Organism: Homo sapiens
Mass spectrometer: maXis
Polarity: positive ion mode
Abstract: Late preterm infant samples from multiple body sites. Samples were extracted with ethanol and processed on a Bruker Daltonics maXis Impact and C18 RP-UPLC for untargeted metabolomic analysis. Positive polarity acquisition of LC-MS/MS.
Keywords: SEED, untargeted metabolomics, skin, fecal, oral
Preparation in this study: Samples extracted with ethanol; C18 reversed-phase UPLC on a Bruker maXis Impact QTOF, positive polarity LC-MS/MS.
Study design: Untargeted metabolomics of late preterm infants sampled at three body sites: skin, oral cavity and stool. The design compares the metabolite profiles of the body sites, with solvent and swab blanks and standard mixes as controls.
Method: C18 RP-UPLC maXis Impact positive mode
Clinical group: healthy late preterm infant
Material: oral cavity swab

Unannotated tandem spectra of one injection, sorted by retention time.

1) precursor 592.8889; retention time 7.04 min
89.0616(52%)|121.0669(56%)|133.0885(100%)|144.0798(27%)|165.0951(21%)|166.0941(20%)|177.1150(45%)|247.2100(65%)|291.2372(39%)|407.2123(25%)|451.2400(29%)|495.2686(17%)|589.4035(32%)|590.4058(30%)

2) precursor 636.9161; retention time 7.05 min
89.0615(60%)|121.0672(45%)|133.0886(100%)|144.0807(32%)|147.0835(26%)|165.0942(26%)|177.1160(58%)|247.2102(72%)|291.2381(49%)|337.1116(67%)|407.2115(29%)|451.2371(26%)|633.4304(52%)|634.4327(31%)

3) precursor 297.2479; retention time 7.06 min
67.0555(7%)|81.0721(31%)|83.0877(8%)|93.0715(12%)|95.0872(36%)|107.0872(8%)|109.1039(18%)|121.1029(11%)|127.1138(8%)|135.1187(12%)|155.1456(27%)|169.1257(100%)|170.1288(9%)|279.2386(8%)

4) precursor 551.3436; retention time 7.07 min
89.0620(7%)|121.0664(7%)|133.0877(13%)|144.0788(3%)|177.1160(5%)|247.2101(8%)|291.2345(4%)|407.2132(3%)|451.2406(4%)|495.2611(3%)|548.3320(18%)|548.8361(15%)|549.3356(6%)|551.3416(100%)

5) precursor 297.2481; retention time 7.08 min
67.0565(5%)|81.0717(16%)|93.0713(8%)|95.0877(29%)|107.0875(5%)|109.1030(18%)|113.0619(6%)|121.1037(6%)|135.1193(7%)|169.1256(14%)|169.1620(32%)|183.1413(100%)|184.1446(11%)|251.2411(15%)

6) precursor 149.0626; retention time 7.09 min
77.0394(24%)|78.0432(5%)|95.0509(39%)|96.0563(4%)|105.0366(100%)|106.0447(6%)|149.0612(14%)

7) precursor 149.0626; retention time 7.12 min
77.0410(23%)|95.0512(34%)|105.0357(100%)|106.0416(14%)|149.0635(13%)

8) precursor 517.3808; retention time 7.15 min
85.1036(1%)|89.0622(4%)|102.0707(1%)|121.0680(1%)|124.0834(1%)|133.0888(4%)|135.0869(1%)|144.0801(1%)|177.1163(2%)|275.1210(1%)|289.1715(1%)|375.2100(1%)|515.3342(3%)|517.3832(100%)

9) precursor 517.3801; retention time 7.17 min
71.0878(1%)|85.1028(2%)|87.0453(1%)|89.0625(6%)|102.0726(2%)|124.0847(1%)|133.0894(6%)|144.0806(2%)|166.0957(2%)|177.1182(5%)|221.1445(1%)|251.0859(1%)|515.3282(4%)|517.3851(100%)

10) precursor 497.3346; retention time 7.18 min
85.1033(3%)|89.0627(8%)|102.0696(2%)|133.0900(10%)|177.1175(5%)|241.2239(9%)|277.1035(2%)|433.2050(2%)|472.3113(2%)|494.3248(19%)|494.8273(17%)|495.3253(8%)|495.8289(2%)|497.3335(100%)

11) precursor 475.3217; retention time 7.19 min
85.1035(2%)|89.0626(7%)|133.0889(8%)|177.1180(2%)|241.2238(2%)|251.0869(2%)|472.3115(26%)|472.8134(19%)|473.3580(100%)|475.3209(64%)

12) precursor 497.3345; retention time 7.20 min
89.0615(8%)|133.0897(11%)|144.0818(3%)|177.1157(5%)|241.2228(6%)|251.0870(3%)|277.1023(2%)|289.1700(3%)|319.1441(3%)|333.1966(2%)|494.3264(23%)|494.8269(17%)|495.3286(8%)|497.3336(100%)

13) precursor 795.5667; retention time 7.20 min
89.0626(1%)|133.0894(1%)|177.1176(1%)|792.6233(1%)|793.5515(4%)|795.5674(100%)

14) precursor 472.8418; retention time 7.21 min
71.0861(19%)|85.1039(19%)|89.0625(71%)|102.0701(15%)|133.0897(100%)|177.1166(47%)|221.0492(19%)|251.0865(29%)|261.1206(13%)|277.1018(30%)|365.1539(14%)|429.3473(13%)|450.2982(30%)|471.3047(24%)

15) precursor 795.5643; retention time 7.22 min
89.0624(1%)|133.0898(1%)|177.1167(1%)|793.5519(2%)|795.5650(100%)

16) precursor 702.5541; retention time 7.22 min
85.1031(11%)|89.0621(46%)|113.1351(8%)|117.0933(8%)|127.1514(7%)|133.0891(100%)|134.0923(8%)|177.1167(56%)|221.1438(12%)|315.2960(9%)|503.3201(9%)|685.5280(27%)|686.5320(11%)|702.5543(49%)

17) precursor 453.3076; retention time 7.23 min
89.0625(15%)|133.0900(16%)|177.1185(7%)|207.0586(5%)|251.0868(8%)|275.1116(3%)|277.1039(5%)|428.2818(3%)|428.7874(3%)|450.2971(68%)|450.7998(47%)|451.2993(12%)|451.8040(4%)|453.3052(100%)

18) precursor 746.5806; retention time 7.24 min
85.1033(11%)|89.0621(42%)|113.1353(9%)|127.1512(8%)|133.0894(100%)|134.0914(8%)|177.1167(63%)|221.1446(18%)|265.1704(8%)|315.2977(12%)|547.3486(8%)|729.5542(28%)|730.5582(12%)|746.5819(70%)

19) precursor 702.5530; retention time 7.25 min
85.1037(12%)|89.0620(46%)|111.1194(7%)|113.1357(7%)|117.0941(7%)|133.0891(100%)|134.0919(7%)|177.1163(52%)|221.1437(16%)|315.2990(8%)|503.3182(10%)|685.5265(29%)|686.5327(9%)|702.5527(45%)

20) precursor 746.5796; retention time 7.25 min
85.1034(11%)|89.0621(42%)|113.1356(8%)|117.0934(9%)|127.1514(6%)|133.0887(100%)|134.0925(7%)|175.1001(6%)|177.1169(49%)|221.1432(14%)|315.2994(7%)|729.5528(26%)|730.5585(10%)|746.5793(55%)

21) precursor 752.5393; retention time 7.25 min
749.5170(2%)|752.5397(100%)

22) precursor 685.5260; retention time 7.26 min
71.0886(7%)|85.1031(16%)|89.0621(53%)|99.1180(5%)|113.1358(5%)|117.0939(7%)|127.1502(6%)|133.0889(100%)|134.0924(6%)|175.1016(5%)|177.1169(46%)|221.1435(9%)|683.4492(18%)|685.5223(5%)

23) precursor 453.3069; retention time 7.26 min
89.0622(24%)|124.0845(5%)|133.0889(23%)|177.1167(8%)|207.0576(5%)|251.0636(7%)|251.0869(13%)|277.1026(9%)|296.2038(5%)|428.2830(7%)|450.2953(90%)|450.7992(62%)|451.2975(17%)|453.3052(100%)

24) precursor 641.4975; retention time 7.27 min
71.0875(8%)|85.1040(13%)|87.0473(7%)|89.0619(63%)|99.1185(6%)|117.0937(7%)|127.1508(5%)|133.0890(100%)|134.0922(6%)|177.1163(45%)|221.1444(9%)|315.2982(5%)|384.2559(5%)|639.4210(14%)

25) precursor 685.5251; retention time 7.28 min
85.1037(16%)|87.0469(8%)|89.0618(55%)|113.1351(7%)|117.0940(6%)|127.1506(6%)|133.0888(100%)|134.0925(6%)|175.1013(5%)|177.1157(50%)|221.1447(11%)|271.2684(5%)|503.3204(5%)|683.4520(10%)

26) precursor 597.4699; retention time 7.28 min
71.0861(6%)|85.1032(17%)|89.0618(68%)|113.1357(6%)|117.0937(7%)|133.0889(100%)|134.0922(8%)|149.0622(6%)|177.1158(45%)|221.1439(8%)|233.0836(6%)|381.1025(8%)|415.2651(8%)|595.3970(22%)

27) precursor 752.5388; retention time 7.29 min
751.5345(100%)|752.5381(39%)

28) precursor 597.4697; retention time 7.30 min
71.0882(8%)|85.1027(17%)|89.0617(70%)|99.1182(5%)|113.1347(6%)|117.0924(5%)|127.1499(5%)|133.0888(100%)|134.0924(7%)|177.1154(39%)|221.1429(7%)|315.2969(6%)|415.2640(5%)|595.3944(9%)

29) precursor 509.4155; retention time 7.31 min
71.0871(14%)|85.1039(20%)|89.0619(80%)|90.0641(7%)|117.0932(12%)|133.0892(100%)|134.0903(7%)|177.1161(46%)|274.1854(6%)|296.1969(7%)|327.2067(9%)|333.1970(9%)|340.2254(7%)|507.3400(23%)

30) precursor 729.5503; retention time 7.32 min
71.0872(6%)|85.1034(14%)|89.0619(54%)|113.1347(6%)|117.0936(10%)|127.1504(8%)|131.0736(7%)|133.0885(100%)|134.0923(8%)|175.1011(6%)|177.1159(55%)|183.2136(8%)|221.1435(12%)|315.2928(6%)

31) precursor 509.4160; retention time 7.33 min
71.0887(11%)|85.1031(21%)|89.0619(100%)|90.0646(6%)|111.1196(7%)|133.0890(89%)|134.0931(8%)|177.1160(36%)|274.1856(6%)|283.1830(9%)|327.2081(11%)|333.1959(8%)|377.2249(6%)|507.3387(13%)

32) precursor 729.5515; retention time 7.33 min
85.1034(11%)|89.0616(55%)|99.1192(6%)|113.1349(7%)|117.0928(11%)|127.1508(6%)|131.0726(5%)|133.0885(100%)|134.0936(7%)|177.1155(52%)|183.2144(11%)|221.1423(10%)|271.2690(6%)|315.2951(6%)

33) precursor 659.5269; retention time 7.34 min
85.1039(11%)|89.0618(48%)|113.1349(8%)|127.1498(8%)|133.0886(100%)|177.1159(54%)|183.2143(8%)|221.1433(12%)|271.2677(9%)|315.2964(9%)|459.2884(10%)|641.4971(30%)|642.5005(9%)|659.5251(13%)

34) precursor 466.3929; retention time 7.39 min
71.0874(18%)|85.1038(30%)|89.0620(100%)|90.0653(6%)|111.1175(7%)|133.0890(95%)|134.0922(9%)|177.1153(32%)|178.1187(5%)|239.1544(9%)|283.1826(13%)|289.1673(11%)|333.1956(10%)|377.2208(8%)

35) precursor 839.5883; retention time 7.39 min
89.0616(1%)|133.0890(1%)|177.1157(1%)|835.6349(1%)|836.6328(1%)|839.5875(100%)

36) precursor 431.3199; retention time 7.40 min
89.0616(4%)|133.0886(4%)|251.0866(3%)|277.1024(2%)|428.2809(17%)|428.7831(15%)|429.3281(100%)

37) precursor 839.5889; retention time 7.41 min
89.0617(1%)|133.0883(1%)|177.1163(1%)|836.6359(1%)|839.5879(100%)

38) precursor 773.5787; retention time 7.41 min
85.1038(11%)|87.0461(6%)|89.0618(53%)|99.1186(8%)|113.1346(6%)|117.0932(9%)|127.1505(7%)|133.0885(100%)|134.0928(8%)|175.0998(7%)|177.1156(48%)|183.2148(19%)|221.1425(10%)|271.2675(7%)

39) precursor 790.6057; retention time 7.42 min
85.1034(9%)|89.0616(39%)|117.0930(8%)|127.1511(8%)|133.0884(100%)|177.1154(50%)|183.2139(19%)|184.0768(18%)|221.1429(14%)|271.2700(12%)|315.2961(11%)|773.5776(24%)|774.5814(9%)|790.6068(59%)

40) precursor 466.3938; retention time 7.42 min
71.0881(13%)|83.0879(5%)|85.1036(25%)|89.0620(100%)|97.1028(5%)|107.0725(4%)|113.1353(5%)|127.1490(5%)|133.0887(83%)|177.1161(28%)|195.1281(6%)|283.1804(9%)|296.1992(6%)|421.3589(4%)

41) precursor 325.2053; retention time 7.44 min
105.0371(3%)|131.0425(2%)|179.0059(2%)|197.0169(2%)|205.0177(2%)|215.0276(3%)|233.0737(2%)|249.0548(3%)|269.1406(10%)|325.2059(100%)

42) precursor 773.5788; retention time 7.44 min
85.1032(9%)|89.0614(51%)|117.0933(8%)|133.0887(100%)|134.0914(7%)|161.1224(6%)|175.1004(6%)|177.1163(47%)|183.2141(19%)|221.1430(12%)|315.2955(6%)|406.2690(6%)|739.4459(10%)|773.5766(6%)

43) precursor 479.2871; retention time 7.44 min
89.0614(15%)|133.0885(25%)|137.0024(45%)|177.1152(9%)|191.0140(18%)|193.0665(5%)|200.9991(11%)|219.0100(100%)|220.0130(8%)|237.0195(10%)|275.0735(7%)|283.1801(13%)|293.0849(9%)|349.1491(9%)

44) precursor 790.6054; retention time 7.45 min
85.1030(9%)|89.0620(46%)|117.0929(10%)|131.0729(8%)|133.0887(100%)|177.1158(53%)|183.2148(22%)|184.0772(29%)|221.1423(14%)|271.2693(8%)|315.2976(10%)|773.5806(19%)|774.5832(9%)|790.6058(55%)

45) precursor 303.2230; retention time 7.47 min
71.0151(33%)|71.0886(3%)|89.0252(100%)|90.0297(2%)|99.0102(9%)|145.0888(18%)|179.0022(3%)|207.0587(3%)|233.0728(3%)|249.0457(2%)|293.0739(4%)

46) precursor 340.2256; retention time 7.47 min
105.0360(32%)|161.0693(11%)|163.0318(10%)|163.0790(29%)|181.0422(8%)|205.0944(11%)|207.0581(32%)|233.0750(25%)|251.0842(35%)|277.1006(29%)|298.2819(13%)|318.2135(17%)|321.1297(10%)|340.2259(100%)

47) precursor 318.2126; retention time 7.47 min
149.0632(22%)|150.0656(16%)|161.0689(12%)|163.0314(12%)|181.0427(12%)|183.0818(11%)|205.0943(10%)|207.0583(33%)|227.1099(11%)|233.0750(20%)|251.0850(39%)|277.1012(32%)|296.1971(11%)|318.2121(100%)

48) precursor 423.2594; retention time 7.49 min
134.9868(11%)|152.9979(46%)|162.9825(36%)|180.9933(100%)|181.9970(5%)|199.0043(16%)|237.0576(5%)

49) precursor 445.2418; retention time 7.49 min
179.0715(4%)|259.0399(3%)|315.1031(4%)|333.1141(3%)|389.1782(6%)|443.3438(100%)|445.2420(13%)

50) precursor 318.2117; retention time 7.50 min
105.0361(14%)|149.0629(30%)|150.0664(31%)|161.0675(14%)|163.0313(18%)|181.0424(14%)|183.0812(13%)|205.0945(13%)|207.0578(41%)|233.0731(20%)|251.0859(45%)|277.1026(26%)|296.1988(18%)|318.2126(100%)

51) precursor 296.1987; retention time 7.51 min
119.0038(12%)|139.0544(14%)|161.0661(33%)|163.0308(31%)|181.0414(27%)|183.0824(22%)|189.0482(14%)|205.0952(22%)|207.0582(42%)|233.0737(32%)|251.0858(63%)|274.1861(14%)|277.1014(41%)|296.1988(100%)

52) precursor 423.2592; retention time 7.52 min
134.9867(12%)|152.9978(49%)|162.9823(35%)|180.9933(100%)|181.9969(4%)|199.0042(16%)|237.0572(4%)

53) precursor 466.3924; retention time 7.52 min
71.0878(13%)|85.1031(23%)|89.0617(100%)|133.0885(81%)|152.9976(12%)|161.0667(12%)|162.9822(8%)|177.1159(29%)|180.9935(51%)|183.2131(6%)|199.0047(13%)|239.1518(7%)|252.1715(34%)|283.1810(15%)

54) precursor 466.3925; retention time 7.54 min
71.0882(13%)|85.1028(27%)|89.0616(100%)|107.0720(6%)|133.0883(84%)|134.0923(5%)|152.9980(7%)|177.1153(32%)|180.9937(20%)|183.2158(6%)|195.1272(7%)|239.1514(7%)|252.1721(16%)|283.1813(12%)

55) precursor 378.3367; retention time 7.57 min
71.0883(21%)|72.0911(4%)|85.1028(33%)|89.0615(100%)|90.0651(10%)|107.0713(10%)|133.0884(54%)|134.0913(6%)|149.0652(4%)|151.1001(12%)|159.1196(3%)|177.1151(10%)|195.1253(20%)|196.1265(6%)

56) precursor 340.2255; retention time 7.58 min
105.0355(42%)|161.0686(12%)|163.0319(13%)|163.0789(45%)|183.0813(12%)|205.0966(13%)|207.0588(18%)|227.1104(13%)|233.0726(14%)|251.0841(39%)|277.1001(22%)|318.2115(16%)|321.1275(13%)|340.2262(100%)

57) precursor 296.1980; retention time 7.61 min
139.0555(13%)|145.0199(12%)|161.0682(37%)|163.0297(25%)|181.0422(17%)|183.0810(36%)|189.0493(15%)|205.0945(41%)|207.0575(48%)|225.0697(16%)|233.0744(35%)|251.0840(51%)|277.1010(41%)|296.1995(100%)

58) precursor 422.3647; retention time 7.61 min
71.0880(6%)|85.1033(15%)|89.0614(52%)|133.0889(61%)|134.9867(12%)|152.9986(54%)|162.9826(37%)|177.1157(12%)|179.0041(7%)|180.9927(100%)|181.9973(6%)|195.1273(7%)|199.0024(19%)|239.1527(18%)

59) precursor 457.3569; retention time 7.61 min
189.1679(4%)|207.1783(8%)|208.1816(1%)|215.1464(1%)|229.1630(6%)|230.1643(1%)|231.1808(1%)|233.1570(5%)|247.1730(2%)|399.3142(2%)|437.3497(5%)|438.3522(1%)|455.3578(5%)|457.3567(100%)

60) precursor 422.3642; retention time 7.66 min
71.0876(7%)|85.1034(14%)|89.0614(100%)|107.0703(5%)|133.0878(70%)|134.0916(7%)|151.0988(8%)|152.9970(19%)|162.9813(20%)|177.1160(19%)|180.9927(49%)|195.1241(5%)|199.0060(5%)|239.1527(20%)

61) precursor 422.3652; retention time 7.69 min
71.0865(8%)|85.1031(19%)|89.0619(93%)|90.0655(8%)|133.0884(100%)|134.9878(5%)|143.0746(5%)|152.9965(49%)|162.9831(27%)|177.1156(19%)|180.9917(64%)|195.1266(13%)|199.0003(8%)|239.1523(18%)

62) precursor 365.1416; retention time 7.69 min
105.0339(5%)|181.0405(5%)|207.0573(10%)|243.1077(7%)|251.0846(6%)|259.0865(5%)|317.1804(5%)|335.1969(6%)|337.2101(5%)|362.2425(7%)|362.7385(10%)|365.1444(100%)

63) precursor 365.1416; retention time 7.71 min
105.0373(10%)|151.0989(6%)|207.0564(4%)|251.0840(5%)|317.1800(6%)|335.1967(7%)|362.7427(6%)|365.1416(100%)

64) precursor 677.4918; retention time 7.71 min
184.0770(1%)|337.1096(15%)|338.1140(2%)|365.1420(30%)|366.1463(5%)|367.1459(1%)|675.4235(1%)|675.4725(2%)|677.4924(100%)

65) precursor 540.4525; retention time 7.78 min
89.0611(15%)|102.0932(8%)|123.1179(16%)|133.0886(21%)|177.1154(11%)|283.2679(27%)|284.2716(5%)|300.2929(4%)|327.2055(7%)|340.3268(100%)|341.3310(26%)|342.3329(2%)|366.3418(8%)|523.4286(4%)

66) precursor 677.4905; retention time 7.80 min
337.1099(12%)|338.1108(2%)|365.0760(1%)|365.1411(26%)|366.1434(4%)|631.3972(1%)|675.4682(1%)|677.4915(100%)

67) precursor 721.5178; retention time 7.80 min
89.0618(1%)|133.0888(1%)|184.0766(1%)|718.4766(1%)|719.4430(1%)|719.5054(1%)|721.5185(100%)

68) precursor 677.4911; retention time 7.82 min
184.0755(1%)|337.1094(15%)|338.1115(2%)|365.1422(31%)|366.1453(6%)|631.4032(1%)|675.4767(1%)|677.4910(100%)

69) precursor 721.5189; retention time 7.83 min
89.0605(1%)|149.0594(1%)|177.1154(1%)|184.0761(1%)|270.3209(1%)|337.1072(1%)|365.1389(1%)|718.4951(1%)|718.5715(1%)|719.4423(1%)|719.4835(1%)|721.5178(100%)

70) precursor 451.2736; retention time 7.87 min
89.0611(6%)|121.1030(2%)|133.0882(5%)|205.1630(7%)|215.1493(2%)|229.1623(7%)|233.1564(7%)|239.1553(3%)|247.1712(2%)|383.3395(3%)|395.2028(5%)|425.3508(3%)|435.3336(5%)|451.2726(100%)

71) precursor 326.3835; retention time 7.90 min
184.2088(2%)|185.2173(1%)|186.2247(17%)|187.2271(4%)|326.3837(100%)

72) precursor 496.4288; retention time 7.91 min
85.1025(23%)|89.0614(46%)|127.1514(9%)|133.0886(100%)|154.0880(23%)|177.1154(45%)|195.1254(8%)|197.2297(13%)|239.1506(15%)|283.1799(29%)|479.4005(13%)|493.3407(31%)|494.3400(22%)|494.5722(73%)

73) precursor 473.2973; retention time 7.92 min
383.3409(3%)|425.3445(2%)|453.3453(6%)|454.3477(2%)|471.3724(60%)|473.2973(100%)

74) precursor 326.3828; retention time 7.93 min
85.1020(1%)|119.0888(1%)|143.0042(1%)|184.2085(3%)|186.2238(16%)|187.2264(3%)|326.3830(100%)

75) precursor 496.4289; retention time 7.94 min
85.1037(11%)|87.0459(13%)|89.0618(46%)|133.0879(61%)|154.0876(23%)|177.1153(22%)|283.1801(21%)|477.3471(18%)|493.3429(25%)|494.5742(100%)

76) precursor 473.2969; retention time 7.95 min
453.3456(3%)|471.3728(100%)|473.2971(40%)

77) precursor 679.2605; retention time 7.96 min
337.1093(47%)|338.1135(12%)|350.2662(4%)|350.7671(2%)|353.2676(5%)|365.1413(100%)|366.1450(23%)|367.1465(4%)|677.4905(70%)

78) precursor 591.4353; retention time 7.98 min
393.3575(3%)|411.3683(100%)|412.3722(30%)|413.3745(5%)|429.3801(3%)|589.4371(52%)|591.4399(4%)

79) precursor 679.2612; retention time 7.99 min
133.0892(3%)|333.2818(3%)|337.1088(44%)|338.1139(8%)|353.2727(3%)|365.1412(100%)|366.1436(23%)|367.1477(2%)|677.4902(27%)

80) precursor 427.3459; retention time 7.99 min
135.1194(3%)|147.1202(4%)|157.1038(4%)|175.1135(4%)|180.9954(4%)|187.1503(3%)|239.1834(3%)|273.2263(7%)|311.2975(5%)|381.3210(18%)|382.3247(6%)|393.3504(3%)|424.4951(4%)|427.3445(100%)

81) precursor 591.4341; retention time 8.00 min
411.3682(100%)|412.3717(32%)|413.3764(5%)|429.3793(4%)|589.4366(12%)

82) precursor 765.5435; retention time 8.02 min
89.0651(1%)|133.0875(2%)|177.1148(1%)|184.0752(3%)|337.1067(3%)|365.1436(2%)|411.3683(2%)|421.2461(1%)|449.3095(28%)|450.3139(10%)|762.4908(1%)|763.4758(2%)|763.5229(2%)|765.5449(100%)

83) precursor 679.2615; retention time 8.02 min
337.1100(24%)|338.1115(5%)|365.1410(49%)|366.1437(12%)|677.4905(100%)

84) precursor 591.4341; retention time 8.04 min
411.3681(100%)|412.3713(34%)|413.3743(5%)|429.3794(4%)|589.4357(12%)

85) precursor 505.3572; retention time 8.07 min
101.0593(1%)|156.0775(1%)|337.1638(1%)|377.1946(1%)|502.3865(15%)|503.2676(1%)|503.3479(2%)|503.3878(5%)|505.3559(100%)

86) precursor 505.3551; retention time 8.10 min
501.3856(4%)|502.2967(3%)|502.3865(100%)|503.3893(28%)|505.3575(81%)

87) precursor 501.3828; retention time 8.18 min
223.0250(1%)|261.1123(1%)|386.1573(1%)|498.2836(5%)|499.2842(2%)|499.3687(2%)|501.3829(100%)

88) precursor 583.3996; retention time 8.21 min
117.0922(3%)|180.9932(2%)|189.1180(2%)|262.9968(3%)|267.1595(3%)|337.1034(2%)|447.3018(2%)|483.3775(2%)|558.0279(2%)|580.3920(3%)|580.8899(2%)|581.3662(2%)|581.4150(4%)|583.4007(100%)

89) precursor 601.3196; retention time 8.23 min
179.0699(10%)|259.0378(12%)|315.1011(34%)|316.1032(4%)|443.1853(3%)|471.1810(9%)|499.2512(10%)|500.2539(3%)|501.2654(4%)|527.2460(15%)|528.2484(5%)|545.2554(14%)|546.2571(5%)|601.3186(100%)

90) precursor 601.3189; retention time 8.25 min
177.0311(3%)|179.0694(14%)|259.0377(17%)|315.1005(41%)|316.1051(6%)|443.1861(4%)|471.1824(10%)|499.2498(13%)|501.2656(5%)|527.2444(17%)|528.2475(4%)|545.2561(17%)|546.2600(5%)|601.3187(100%)

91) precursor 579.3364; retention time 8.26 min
152.9969(7%)|162.9809(7%)|180.9915(50%)|199.0024(10%)|216.9918(8%)|219.0074(9%)|235.0027(38%)|237.0554(9%)|244.9872(21%)|262.9981(100%)|264.0010(10%)|319.0613(13%)|393.1364(5%)|449.1981(6%)
